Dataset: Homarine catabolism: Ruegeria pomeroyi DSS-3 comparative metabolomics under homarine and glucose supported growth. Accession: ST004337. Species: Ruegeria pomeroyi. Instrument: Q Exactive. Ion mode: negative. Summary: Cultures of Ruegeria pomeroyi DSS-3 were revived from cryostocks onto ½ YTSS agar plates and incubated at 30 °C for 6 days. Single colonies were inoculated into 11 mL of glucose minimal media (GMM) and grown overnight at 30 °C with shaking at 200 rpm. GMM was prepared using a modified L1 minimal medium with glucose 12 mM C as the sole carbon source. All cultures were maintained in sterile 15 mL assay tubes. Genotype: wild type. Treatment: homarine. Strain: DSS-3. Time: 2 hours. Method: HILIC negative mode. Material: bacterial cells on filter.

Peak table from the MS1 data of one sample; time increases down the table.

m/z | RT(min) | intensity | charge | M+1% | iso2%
121.0397 | 6.02 | 1.0e5 | - | - | -
138.0299 | 6.02 | 9.8e4 | - | - | -
151.0616 | 6.02 | 9.7e4 | - | - | -
164.0458 | 6.02 | 9.6e4 | - | - | -
140.0455 | 6.02 | 9.4e4 | - | - | -
137.0346 | 6.02 | 9.2e4 | - | - | -
216.0886 | 6.02 | 9.1e4 | - | - | -
162.0776 | 6.02 | 9.0e4 | - | - | -
150.0299 | 6.02 | 8.5e4 | - | - | -
173.0459 | 6.02 | 8.4e4 | - | - | -
139.0503 | 6.02 | 8.1e4 | - | - | -
98.0348 | 6.02 | 7.5e4 | - | - | -
123.0188 | 6.02 | 7.4e4 | - | - | -
93.0082 | 6.02 | 7.4e4 | - | - | -
123.0665 | 6.02 | 7.2e4 | - | - | -
116.0243 | 6.02 | 7.0e4 | - | - | -
127.0502 | 6.02 | 6.9e4 | - | - | -
94.0286 | 6.02 | 6.9e4 | - | - | -
90.0085 | 6.02 | 6.8e4 | - | - | -
165.0773 | 6.02 | 6.6e4 | - | - | -
191.0932 | 6.02 | 6.3e4 | - | - | -
110.0235 | 6.02 | 6.1e4 | - | - | -
204.0885 | 6.02 | 6.1e4 | - | - | -
158.0462 | 6.02 | 6.1e4 | - | - | -
184.0621 | 6.02 | 5.7e4 | - | - | -
112.0392 | 6.02 | 5.3e4 | - | - | -
85.0395 | 6.02 | 5.2e4 | - | - | -
133.0397 | 6.02 | 5.0e4 | - | - | -
115.0501 | 6.02 | 5.0e4 | - | - | -
119.0239 | 6.02 | 4.9e4 | - | - | -
225.0888 | 6.02 | 4.7e4 | - | - | -
146.0350 | 6.02 | 4.7e4 | - | - | -
139.0613 | 6.02 | 4.4e4 | - | - | -
93.0174 | 6.02 | 4.3e4 | - | - | -
99.0552 | 6.02 | 3.5e4 | - | - | -
100.0028 | 6.02 | 3.5e4 | - | - | -
185.0821 | 6.02 | 3.5e4 | - | - | -
102.0548 | 6.05 | 1.1e5 | - | - | -
200.0936 | 6.06 | 3.9e4 | - | - | -
123.9008 | 6.08 | 5.1e4 | - | - | -
